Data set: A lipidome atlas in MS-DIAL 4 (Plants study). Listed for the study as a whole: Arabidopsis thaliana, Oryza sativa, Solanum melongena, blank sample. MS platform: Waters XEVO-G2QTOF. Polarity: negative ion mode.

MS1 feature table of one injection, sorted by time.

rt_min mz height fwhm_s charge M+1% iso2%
12.28 197.811 3.3e2 2 - - -
12.28 245.947 3.7e2 3 - - -
12.29 106.040 3.8e2 2 - - -
12.29 125.032 2.9e2 2 - - -
12.29 148.051 2.5e2 2 - - -
12.30 120.056 2.5e2 3 - - -
12.30 197.808 4.2e2 2 - - -
12.30 669.456 3.6e2 4 1 60 -
12.30 249.979 2.7e2 6 - - -
12.30 212.852 2.6e2 2 - - -
12.30 162.895 2.5e2 5 - - -
12.30 146.964 3.0e2 2 - - -
12.32 231.935 3.5e2 6 - - -
12.32 150.065 3.2e2 3 - - -
12.32 672.466 2.8e2 2 - - -
12.32 101.936 2.4e2 3 - - -
12.33 671.457 8.1e2 2 - - -
12.33 159.977 5.1e2 4 - - -
12.33 693.449 4.0e2 8 - - -
12.33 695.460 6.6e2 6 - - -
12.33 937.519 3.2e2 2 - - -
12.34 219.844 4.3e2 3 - - -
12.34 187.944 3.8e2 5 - - -
12.34 107.022 3.7e2 1 - - -
12.35 320.715 3.4e2 4 - - -
12.35 696.476 2.8e2 3 - - -
12.35 197.805 2.8e2 2 - - -
12.35 110.028 3.6e2 2 - - -
12.36 123.057 3.7e2 2 - - -
12.36 672.474 3.7e2 3 - - -
12.37 148.053 3.5e2 3 - - -
12.37 144.923 3.1e2 3 - - -
12.37 187.941 2.8e2 3 - - -
12.37 160.891 2.5e2 2 - - -
12.38 136.052 3.9e2 8 - - -
12.38 399.925 2.8e2 2 - - -
12.38 130.994 4.2e2 2 - - -
12.38 212.850 2.5e2 2 - - -
12.39 142.880 3.7e2 2 - - -
12.39 197.811 2.5e2 1 - - -
12.39 127.052 2.9e2 5 - - -
12.39 121.040 2.8e2 2 - - -
12.40 697.481 3.4e2 2 1 59 -
12.40 101.934 3.3e2 2 - - -
12.40 673.483 2.5e2 3 - - -
12.41 197.807 2.6e2 1 - - -
12.41 199.806 2.4e2 3 - - -
12.42 110.037 2.9e2 1 - - -
12.42 695.470 7.2e2 6 - - -
12.42 120.058 3.5e2 1 - - -
12.42 255.823 2.8e2 2 - - -
12.43 159.974 3.5e2 7 - - -
12.43 697.481 5.4e2 2 - - -
12.43 142.883 4.2e2 6 - - -
12.43 243.956 3.0e2 2 - - -
12.43 322.719 2.9e2 4 - - -
12.43 219.846 2.8e2 3 - - -
12.43 150.066 2.5e2 4 - - -
12.44 123.053 3.8e2 2 - - -
12.44 187.942 3.8e2 3 - - -
12.44 106.041 4.3e2 4 - - -
12.44 195.811 3.4e2 3 - - -
12.45 670.458 2.6e2 6 - - -
12.45 112.998 2.5e2 7 - - -
12.46 134.035 3.5e2 6 - - -
12.47 695.461 8.2e2 2 - - -
12.47 231.933 5.4e2 4 - - -
12.47 144.883 4.3e2 4 - - -
12.47 377.270 3.0e2 4 - - -
12.47 187.946 2.8e2 3 - - -
12.48 245.949 3.1e2 2 - - -
12.48 255.821 3.8e2 2 - - -
12.48 197.811 3.2e2 2 - - -
12.49 124.047 6.1e2 2 - - -
12.49 123.055 3.9e2 3 - - -
12.49 112.989 3.1e2 1 - - -
12.49 130.992 2.7e2 3 - - -
12.50 125.035 2.7e2 3 - - -
12.50 146.964 4.3e2 3 - - -
12.50 162.897 3.3e2 5 - - -
12.51 160.892 3.2e2 3 - - -
12.51 144.924 2.4e2 1 - - -
12.51 159.977 3.6e2 2 - - -
12.52 136.053 3.5e2 4 - - -
12.52 106.040 3.4e2 3 - - -
12.52 137.037 3.3e2 2 - - -
12.52 693.439 2.4e2 2 - - -
12.52 697.483 3.0e2 2 - - -
12.52 696.477 2.6e2 3 - - -
12.53 144.882 5.7e2 7 - - -
12.53 144.920 2.8e2 2 - - -
12.53 195.813 2.4e2 4 - - -
12.54 320.716 2.4e2 5 - - -
12.54 112.986 3.2e2 3 - - -
12.55 148.053 3.2e2 3 - - -
12.55 696.469 3.3e2 1 - - -
12.55 134.036 2.9e2 3 - - -
12.55 137.032 2.6e2 2 - - -
12.55 697.471 3.1e2 2 - - -
12.56 693.450 4.7e2 5 - - -
12.56 243.953 2.7e2 4 - - -
12.57 107.025 2.5e2 3 - - -
12.57 102.933 2.4e2 4 - - -
12.59 697.481 3.4e2 6 - - -
12.59 187.943 3.4e2 9 - - -
12.59 670.459 2.5e2 7 - - -
12.60 257.820 3.0e2 2 - - -
12.61 695.462 6.8e2 11 - - -
12.61 134.034 3.4e2 4 - - -
12.62 669.450 5.6e2 5 - - -
12.62 201.960 3.9e2 3 - - -
12.62 197.802 3.7e2 2 - - -
12.62 671.466 8.0e2 5 - - -
12.62 243.956 2.8e2 2 - - -
12.62 101.934 3.3e2 5 - - -
12.62 699.492 2.5e2 2 - - -
12.63 139.007 3.0e2 3 - - -
12.63 255.824 3.0e2 2 - - -
12.64 124.051 4.1e2 6 - - -
12.64 144.920 2.7e2 3 - - -
12.64 106.042 4.5e2 11 - - -
12.65 696.477 3.8e2 3 - - -
12.65 697.488 2.8e2 2 - - -
12.66 122.033 2.9e2 1 - - -
12.67 134.037 3.6e2 5 - - -
12.67 146.965 4.3e2 3 - - -
12.67 150.071 2.9e2 1 - - -
12.68 123.054 4.5e2 2 - - -
12.68 120.057 3.6e2 2 - - -
12.68 399.924 4.1e2 2 - - -
12.68 693.454 3.2e2 2 - - -
12.68 127.051 2.8e2 2 - - -
12.68 162.892 2.5e2 3 - - -
12.70 142.881 4.6e2 3 - - -
12.70 134.039 2.4e2 2 - - -
12.70 159.977 6.0e2 2 - - -
12.70 142.884 4.4e2 6 - - -
12.70 146.964 3.4e2 3 - - -
12.70 322.716 3.1e2 3 - - -
12.70 110.034 7.3e2 2 - - -
12.70 137.010 2.6e2 7 - - -
12.71 697.486 3.4e2 2 - - -
12.71 245.949 3.4e2 5 - - -
12.72 113.037 4.3e2 1 - - -
12.72 255.818 2.4e2 2 - - -
12.72 145.934 2.4e2 3 - - -
12.72 146.967 7.8e2 3 - - -
12.72 231.934 5.9e2 2 - - -
12.72 112.998 2.4e2 6 - - -
12.73 144.881 5.5e2 6 - - -
12.73 124.051 5.2e2 2 - - -
12.73 693.443 4.6e2 6 - - -
12.73 159.974 4.2e2 2 - - -
12.74 672.461 5.3e2 2 - - -
12.74 697.467 3.4e2 2 - - -
12.74 134.037 3.2e2 2 - - -
12.74 125.037 3.1e2 5 - - -
12.74 673.481 2.7e2 2 - - -
12.74 123.057 5.2e2 5 - - -
12.74 187.942 4.1e2 8 - - -
12.74 357.883 3.2e2 2 - - -
12.74 399.922 2.8e2 2 - - -
12.74 160.891 2.6e2 2 - - -
12.75 243.959 2.6e2 2 - - -
12.75 150.064 2.5e2 2 - - -
12.75 695.462 6.9e2 3 - - -
12.75 670.450 2.5e2 2 - - -
12.76 162.890 3.5e2 3 - - -
12.76 130.992 3.3e2 2 - - -
12.76 106.039 3.4e2 2 - - -
12.76 148.052 2.9e2 3 - - -
12.76 697.500 2.4e2 2 - - -
12.76 696.472 4.1e2 2 - - -
12.76 122.034 2.5e2 2 - - -
12.77 696.468 4.5e2 2 - - -
12.77 124.050 3.7e2 3 - - -
12.77 219.846 2.5e2 6 - - -
12.78 693.452 4.2e2 4 - - -
12.78 159.979 6.6e2 3 - - -
12.78 231.931 4.4e2 2 - - -
12.78 691.435 2.4e2 3 - - -
12.79 107.026 2.7e2 2 - - -
12.79 106.042 4.2e2 4 - - -
12.79 136.051 4.2e2 8 - - -
12.79 320.721 3.6e2 5 - - -
12.79 257.818 3.0e2 3 - - -
12.79 137.010 2.8e2 3 - - -
12.80 669.451 5.2e2 1 - - -
12.82 102.932 2.8e2 6 - - -
12.82 134.035 3.7e2 4 - - -
12.83 127.051 3.0e2 2 - - -
12.84 124.053 4.1e2 6 - - -
12.84 174.957 2.6e2 6 - - -
12.84 696.475 4.0e2 3 - - -
12.85 697.473 3.4e2 2 - - -
12.85 101.935 3.3e2 2 - - -
12.85 187.940 3.2e2 2 - - -
12.85 694.453 3.0e2 3 - - -
12.86 144.924 3.5e2 2 - - -
12.86 146.923 3.6e2 3 - - -
12.87 123.054 3.6e2 3 - - -
12.87 320.716 3.0e2 2 - - -
12.88 672.477 4.4e2 2 - - -
12.88 231.934 5.2e2 4 - - -
12.88 144.921 2.8e2 2 - - -
12.89 106.039 4.2e2 5 - - -
12.90 124.051 4.4e2 10 - - -
12.90 697.479 3.6e2 3 1 29 -
12.90 221.841 3.5e2 8 - - -
12.90 187.940 3.2e2 3 - - -
12.91 189.861 3.1e2 3 - - -
12.92 110.042 2.4e2 3 - - -
12.93 322.715 3.4e2 7 - - -
12.93 182.838 4.0e2 6 - - -
12.93 696.468 3.0e2 2 - - -
12.93 142.879 2.7e2 2 - - -
12.94 399.936 2.4e2 4 - - -
12.95 693.464 3.2e2 3 1 59 -
12.96 112.999 3.0e2 3 - - -
12.96 669.459 4.1e2 3 - - -
12.97 851.658 2.7e2 1 - - -
12.97 110.036 5.0e2 2 - - -
12.97 697.486 3.5e2 2 - - -
12.98 106.040 6.2e2 2 - - -
12.99 107.025 2.4e2 4 - - -
12.99 188.974 3.7e2 2 - - -
12.99 696.461 3.7e2 3 - - -
12.99 322.720 2.9e2 3 - - -
13.00 136.050 6.4e2 1 - - -
13.00 150.067 3.3e2 1 - - -
13.01 693.449 2.6e2 2 - - -
13.01 224.901 2.4e2 3 - - -
13.01 819.524 7.5e2 2 - - -
13.01 113.000 3.8e2 2 - - -
13.01 695.471 6.3e2 5 - - -
13.01 672.474 3.4e2 2 - - -
13.02 146.966 5.3e2 6 - - -
13.02 101.936 2.6e2 4 - - -
13.02 123.055 4.2e2 4 - - -
13.02 122.036 2.8e2 2 - - -
13.03 144.922 3.9e2 3 - - -
13.03 320.719 3.3e2 3 - - -
13.03 221.847 5.9e2 3 - - -
13.04 304.916 4.3e2 4 - - -
13.04 261.894 3.3e2 2 - - -
13.04 191.948 2.4e2 2 - - -
13.04 322.882 2.8e2 2 - - -
13.04 159.976 2.7e2 3 - - -
13.05 158.975 8.0e2 4 - - -
13.05 148.053 3.6e2 2 - - -
13.05 318.933 3.0e2 2 - - -
13.05 144.877 2.5e2 2 - - -
13.06 160.842 5.2e2 3 - - -
13.06 188.971 3.1e2 3 - - -
13.07 261.891 3.1e2 5 - - -
13.07 229.875 2.4e2 2 - - -
13.07 107.024 3.0e2 3 - - -
13.07 313.967 2.6e2 2 - - -
13.08 249.977 4.1e2 2 - - -
13.08 127.053 3.6e2 2 - - -
13.08 819.537 4.2e2 2 - - -
13.08 669.453 3.4e2 6 - - -
13.09 162.838 3.5e2 2 - - -
13.09 671.468 3.5e2 3 - - -
13.09 169.878 2.5e2 2 - - -
13.10 693.453 3.5e2 5 - - -
13.10 137.011 3.1e2 1 - - -
13.10 127.048 2.7e2 2 - - -
13.10 261.899 2.7e2 3 - - -
13.10 315.838 2.6e2 4 - - -
13.11 320.714 3.4e2 6 - - -
13.12 820.528 3.0e2 2 - - -
13.13 148.051 3.5e2 4 - - -
13.13 189.859 3.4e2 8 - - -
13.13 187.861 3.3e2 2 - - -
13.14 134.035 3.5e2 4 - - -
13.14 695.471 3.1e2 6 - - -
13.14 150.072 2.7e2 3 - - -
13.14 190.929 2.5e2 2 - - -
13.15 122.037 2.5e2 3 - - -
13.15 160.844 4.7e2 4 - - -
13.15 123.058 3.7e2 2 - - -
13.15 303.939 2.8e2 3 - - -
13.16 695.455 3.5e2 3 - - -
13.16 313.970 2.8e2 2 - - -
13.17 206.973 3.7e2 3 - - -
13.17 187.864 3.1e2 3 - - -
13.17 146.939 2.9e2 4 - - -
13.17 136.054 2.9e2 2 - - -
13.19 320.718 4.7e2 7 - - -
13.19 123.054 2.4e2 2 - - -
13.19 239.905 2.4e2 2 - - -
13.20 217.866 3.1e2 2 - - -
13.20 229.876 2.9e2 3 - - -
13.21 341.051 3.5e2 2 - - -
13.21 178.976 4.1e2 2 - - -
13.21 137.008 2.4e2 1 - - -
13.22 180.922 2.7e2 3 - - -
13.22 210.951 4.0e2 2 - - -
13.22 127.869 2.8e2 3 - - -
13.23 146.966 6.1e2 1 - - -
13.24 189.858 3.7e2 4 - - -
13.24 219.846 6.8e2 8 - - -
13.25 142.882 3.4e2 1 - - -
13.25 221.840 3.8e2 2 - - -
13.25 125.871 2.7e2 1 - - -
13.26 219.850 5.1e2 2 - - -
13.26 256.960 4.3e2 3 - - -
13.26 134.866 3.0e2 3 - - -
13.26 206.977 2.8e2 2 - - -
13.27 136.053 4.6e2 2 - - -
13.27 249.975 3.0e2 1 - - -
13.27 145.930 2.7e2 2 - - -
13.27 127.053 2.7e2 2 - - -
13.28 322.716 5.0e2 3 - - -
13.28 239.899 2.9e2 2 - - -
13.28 110.036 2.6e2 5 - - -
13.28 257.819 2.6e2 7 - - -
13.29 106.040 5.2e2 2 - - -
13.29 132.869 3.4e2 3 - - -
13.29 162.840 5.5e2 13 - - -
13.29 160.841 5.1e2 6 - - -
13.29 320.716 4.7e2 3 - - -
13.29 249.979 2.9e2 2 - - -
13.30 146.968 3.4e2 5 - - -
13.30 182.835 3.1e2 4 - - -
13.30 255.824 3.3e2 7 - - -
13.30 123.056 2.8e2 3 - - -
13.31 187.860 6.4e2 5 - - -
13.31 229.873 3.5e2 3 - - -
13.31 134.862 3.4e2 1 - - -
13.31 210.949 5.8e2 5 - - -
13.31 207.841 3.1e2 3 - - -
13.31 158.980 2.5e2 2 - - -
13.32 182.922 2.7e2 3 - - -
13.32 136.049 2.4e2 2 - - -
13.32 124.055 3.7e2 2 - - -
13.32 819.541 3.6e2 1 - - -
13.32 100.932 3.3e2 3 - - -
13.33 174.957 6.0e2 7 - - -
13.33 187.862 5.1e2 6 - - -
13.33 320.708 5.2e2 2 - - -
13.33 221.843 4.8e2 5 - - -
13.34 132.870 2.6e2 2 - - -
13.34 107.027 2.4e2 3 - - -
13.34 219.842 6.5e2 4 - - -
13.34 125.875 3.8e2 3 - - -
13.35 324.718 2.8e2 4 - - -
13.36 146.939 5.8e2 2 - - -
13.36 249.977 3.3e2 2 - - -
13.36 178.977 4.1e2 2 - - -
13.37 162.837 5.3e2 4 - - -
13.37 180.924 4.0e2 4 - - -
13.38 160.844 4.8e2 2 - - -
13.38 136.050 3.2e2 2 - - -
13.38 206.973 7.2e2 7 - - -
13.38 100.932 4.1e2 1 - - -
13.38 124.051 3.9e2 1 - - -
13.38 134.866 3.0e2 2 - - -
13.38 132.867 2.9e2 4 - - -
13.39 320.714 3.8e2 3 - - -
13.39 110.039 2.7e2 2 - - -
13.39 299.006 4.3e2 5 - - -
13.40 219.847 6.7e2 2 - - -
13.41 229.877 3.0e2 5 - - -
13.41 146.961 2.6e2 2 - - -
13.41 164.841 2.5e2 2 - - -
13.42 162.835 4.2e2 3 - - -
13.42 123.056 3.0e2 5 - - -
13.42 182.921 2.6e2 7 - - -
13.43 174.955 6.1e2 3 - - -
13.43 146.967 4.9e2 4 - - -
13.43 144.880 2.8e2 4 - - -
13.43 142.883 3.2e2 3 - - -
13.43 145.934 3.0e2 2 - - -
13.44 341.048 5.9e2 10 - - -
13.44 148.050 3.0e2 2 - - -
13.45 160.841 6.0e2 7 - - -
13.45 189.860 5.5e2 3 - - -
13.45 137.007 2.5e2 2 - - -
13.46 320.718 4.5e2 5 - - -
13.46 255.814 4.6e2 2 - - -
13.46 249.978 3.6e2 4 - - -
13.47 206.970 5.0e2 5 - - -
13.48 100.932 3.8e2 3 - - -
13.48 174.959 3.4e2 4 - - -
13.48 257.824 3.1e2 3 - - -
13.48 207.838 2.9e2 4 - - -
13.48 324.718 3.2e2 2 - - -
13.48 134.866 3.2e2 4 - - -
13.48 141.869 3.0e2 2 - - -
13.49 206.974 7.0e2 6 - - -
13.49 106.041 4.2e2 2 - - -
13.49 255.822 2.9e2 2 - - -
13.49 215.870 2.7e2 2 - - -
13.49 182.919 2.5e2 3 - - -
13.50 221.841 4.2e2 3 - - -
13.50 235.923 2.7e2 2 - - -
13.50 178.979 5.9e2 12 - - -
13.50 106.038 3.8e2 2 - - -
